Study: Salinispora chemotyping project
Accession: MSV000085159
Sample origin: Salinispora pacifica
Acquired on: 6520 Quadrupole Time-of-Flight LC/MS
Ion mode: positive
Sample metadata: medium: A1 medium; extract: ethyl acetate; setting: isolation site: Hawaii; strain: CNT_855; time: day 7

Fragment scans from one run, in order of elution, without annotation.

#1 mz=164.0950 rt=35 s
m/z 144.1701, Int. 5 / m/z 128.1232, Int. 4 / m/z 122.1176, Int. 3 / m/z 122.0911, Int. 6 / m/z 122.0567, Int. 63 / m/z 121.0510, Int. 100 / m/z 120.0444, Int. 42 / m/z 108.0477, Int. 7 / m/z 105.0686, Int. 59

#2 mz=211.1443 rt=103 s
m/z 211.1457, Int. 100 / m/z 155.0804, Int. 8 / m/z 154.0804, Int. 94 / m/z 151.8802, Int. 11 / m/z 138.1632, Int. 4 / m/z 138.1268, Int. 88 / m/z 114.1372, Int. 6 / m/z 114.0907, Int. 50 / m/z 110.0578, Int. 48

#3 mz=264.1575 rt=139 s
m/z 264.1551, Int. 100 / m/z 247.0928, Int. 38 / m/z 246.8965, Int. 6 / m/z 246.0879, Int. 47 / m/z 228.0858, Int. 36 / m/z 184.2294, Int. 5 / m/z 159.0896, Int. 6 / m/z 139.8946, Int. 11

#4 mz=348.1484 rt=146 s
m/z 348.1481, Int. 100 / m/z 343.7956, Int. 2 / m/z 331.0945, Int. 2 / m/z 316.1732, Int. 1 / m/z 288.1279, Int. 17 / m/z 264.0883, Int. 11 / m/z 246.0766, Int. 11 / m/z 219.9745, Int. 1 / m/z 199.0984, Int. 11 / m/z 116.0691, Int. 1

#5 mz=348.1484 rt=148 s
m/z 348.1469, Int. 100 / m/z 346.3106, Int. 2 / m/z 331.3617, Int. 4 / m/z 288.1242, Int. 7 / m/z 284.1492, Int. 3 / m/z 254.9993, Int. 1 / m/z 246.0762, Int. 4 / m/z 201.1702, Int. 2 / m/z 201.1292, Int. 14

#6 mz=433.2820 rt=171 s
m/z 433.2807, Int. 100 / m/z 431.7592, Int. 1 / m/z 430.7912, Int. 1 / m/z 430.4669, Int. 1 / m/z 416.2770, Int. 1 / m/z 398.2376, Int. 1 / m/z 391.2590, Int. 1 / m/z 356.1971, Int. 1 / m/z 352.2407, Int. 1 / m/z 156.1622, Int. 1 / m/z 156.1125, Int. 24

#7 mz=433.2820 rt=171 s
m/z 370.2497, Int. 40 / m/z 260.8579, Int. 13 / m/z 224.1453, Int. 21 / m/z 216.0956, Int. 18 / m/z 214.1559, Int. 19 / m/z 213.1238, Int. 19 / m/z 169.1030, Int. 31 / m/z 163.0921, Int. 17 / m/z 156.1132, Int. 100 / m/z 156.0912, Int. 23 / m/z 145.0650, Int. 54 / m/z 141.0676, Int. 26 / m/z 131.0465, Int. 19 / m/z 128.1233, Int. 14

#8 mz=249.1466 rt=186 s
m/z 181.1852, Int. 7 / m/z 181.1651, Int. 18 / m/z 163.1841, Int. 9 / m/z 163.1487, Int. 100

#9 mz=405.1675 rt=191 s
m/z 387.1519, Int. 9 / m/z 264.0762, Int. 2 / m/z 263.0651, Int. 28 / m/z 249.0575, Int. 4 / m/z 235.1034, Int. 2 / m/z 235.0355, Int. 100 / m/z 234.9985, Int. 3 / m/z 234.0394, Int. 4 / m/z 213.7652, Int. 2 / m/z 165.0893, Int. 15 / m/z 151.0754, Int. 8 / m/z 135.1169, Int. 35 / m/z 119.0501, Int. 12 / m/z 107.0845, Int. 4

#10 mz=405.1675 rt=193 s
m/z 263.0671, Int. 100 / m/z 235.9327, Int. 13 / m/z 235.8926, Int. 10 / m/z 235.0568, Int. 33 / m/z 235.0356, Int. 56 / m/z 138.0607, Int. 24 / m/z 137.0736, Int. 24 / m/z 137.0619, Int. 49 / m/z 133.0390, Int. 25 / m/z 125.0929, Int. 69 / m/z 119.0585, Int. 20 / m/z 111.0856, Int. 16 / m/z 109.0702, Int. 44 / m/z 107.0847, Int. 52

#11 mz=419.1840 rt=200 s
m/z 263.0644, Int. 100 / m/z 249.0524, Int. 71 / m/z 235.0339, Int. 59 / m/z 167.1458, Int. 33 / m/z 165.0922, Int. 63 / m/z 151.0744, Int. 51 / m/z 147.0811, Int. 70 / m/z 139.1136, Int. 26 / m/z 137.0590, Int. 37 / m/z 135.1107, Int. 29 / m/z 121.1016, Int. 50 / m/z 111.0801, Int. 78 / m/z 109.0632, Int. 41 / m/z 107.0866, Int. 58

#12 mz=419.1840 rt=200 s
m/z 196.0988, Int. 24 / m/z 165.0906, Int. 48 / m/z 151.0757, Int. 12 / m/z 137.0579, Int. 100 / m/z 123.0843, Int. 13 / m/z 109.0664, Int. 6 / m/z 107.1166, Int. 7 / m/z 107.0941, Int. 25 / m/z 107.0841, Int. 49 / m/z 107.0452, Int. 50 / m/z 105.1236, Int. 3 / m/z 105.0951, Int. 12 / m/z 105.0686, Int. 75

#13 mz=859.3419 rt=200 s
m/z 859.3469, Int. 25 / m/z 443.4060, Int. 2 / m/z 443.1174, Int. 1 / m/z 442.9734, Int. 2 / m/z 442.4536, Int. 1 / m/z 442.4275, Int. 2 / m/z 442.3511, Int. 5 / m/z 441.5000, Int. 7 / m/z 441.2590, Int. 1 / m/z 441.1627, Int. 100 / m/z 441.1169, Int. 15 / m/z 437.7896, Int. 1

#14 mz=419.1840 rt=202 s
m/z 401.1814, Int. 9 / m/z 249.0473, Int. 32 / m/z 236.0374, Int. 16 / m/z 235.0334, Int. 84 / m/z 235.0108, Int. 17 / m/z 167.1409, Int. 13 / m/z 165.0897, Int. 19 / m/z 149.1298, Int. 14 / m/z 139.1095, Int. 29 / m/z 137.0596, Int. 48 / m/z 135.1170, Int. 100 / m/z 109.0967, Int. 31 / m/z 109.0627, Int. 27 / m/z 107.0843, Int. 15

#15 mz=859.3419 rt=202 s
m/z 859.3364, Int. 47 / m/z 725.3172, Int. 2 / m/z 461.4268, Int. 4 / m/z 442.7470, Int. 11 / m/z 442.1786, Int. 12 / m/z 442.1608, Int. 23 / m/z 441.4970, Int. 6 / m/z 441.2469, Int. 12 / m/z 441.1628, Int. 100 / m/z 438.7722, Int. 9

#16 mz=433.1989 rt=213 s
m/z 263.0667, Int. 100 / m/z 262.7209, Int. 7 / m/z 249.0497, Int. 44 / m/z 167.1401, Int. 10 / m/z 165.0902, Int. 32 / m/z 153.1244, Int. 38 / m/z 151.1805, Int. 7 / m/z 151.0759, Int. 46 / m/z 149.1341, Int. 22 / m/z 135.1170, Int. 10 / m/z 133.0624, Int. 33 / m/z 123.0785, Int. 10 / m/z 121.0977, Int. 18 / m/z 105.0333, Int. 12

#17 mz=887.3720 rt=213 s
m/z 551.8949, Int. 3 / m/z 458.4679, Int. 5 / m/z 458.3306, Int. 5 / m/z 456.8264, Int. 3 / m/z 456.2986, Int. 3 / m/z 455.8087, Int. 7 / m/z 455.6893, Int. 6 / m/z 455.3117, Int. 9 / m/z 455.2578, Int. 3 / m/z 455.1810, Int. 100 / m/z 452.5008, Int. 3 / m/z 442.9221, Int. 4 / m/z 244.8613, Int. 3 / m/z 186.7839, Int. 5

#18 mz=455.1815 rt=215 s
m/z 455.1820, Int. 100 / m/z 350.7327, Int. 4 / m/z 305.1121, Int. 13 / m/z 301.1130, Int. 8 / m/z 294.8466, Int. 3 / m/z 285.8699, Int. 2 / m/z 257.0111, Int. 14 / m/z 223.0925, Int. 21 / m/z 207.1370, Int. 18

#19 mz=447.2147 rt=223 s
m/z 165.1592, Int. 3 / m/z 165.0902, Int. 100 / m/z 149.1309, Int. 23 / m/z 147.1094, Int. 3 / m/z 147.0786, Int. 24 / m/z 124.0458, Int. 13 / m/z 123.1315, Int. 4 / m/z 123.0826, Int. 80 / m/z 121.0984, Int. 26 / m/z 120.0846, Int. 28 / m/z 119.1181, Int. 5 / m/z 119.0815, Int. 47 / m/z 109.1051, Int. 9 / m/z 107.0847, Int. 41

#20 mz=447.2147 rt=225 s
m/z 430.2139, Int. 40 / m/z 429.1993, Int. 100 / m/z 427.7560, Int. 9 / m/z 263.0682, Int. 56 / m/z 250.0522, Int. 8 / m/z 249.0516, Int. 34 / m/z 181.1537, Int. 10 / m/z 179.1059, Int. 29 / m/z 167.1417, Int. 69 / m/z 167.1049, Int. 24 / m/z 163.1441, Int. 14 / m/z 150.1383, Int. 17 / m/z 149.1282, Int. 42 / m/z 147.0802, Int. 11

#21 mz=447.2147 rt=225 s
m/z 263.0672, Int. 100 / m/z 262.0204, Int. 10 / m/z 249.9348, Int. 5 / m/z 249.0496, Int. 42 / m/z 195.1698, Int. 4 / m/z 167.1555, Int. 7 / m/z 167.1462, Int. 9 / m/z 166.0918, Int. 33 / m/z 165.0910, Int. 91 / m/z 151.0914, Int. 3 / m/z 151.0747, Int. 16 / m/z 149.1338, Int. 82 / m/z 122.1053, Int. 46 / m/z 111.0785, Int. 72

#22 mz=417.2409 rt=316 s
m/z 236.0348, Int. 59 / m/z 235.0303, Int. 26 / m/z 234.8916, Int. 6 / m/z 150.9239, Int. 5 / m/z 137.0575, Int. 100
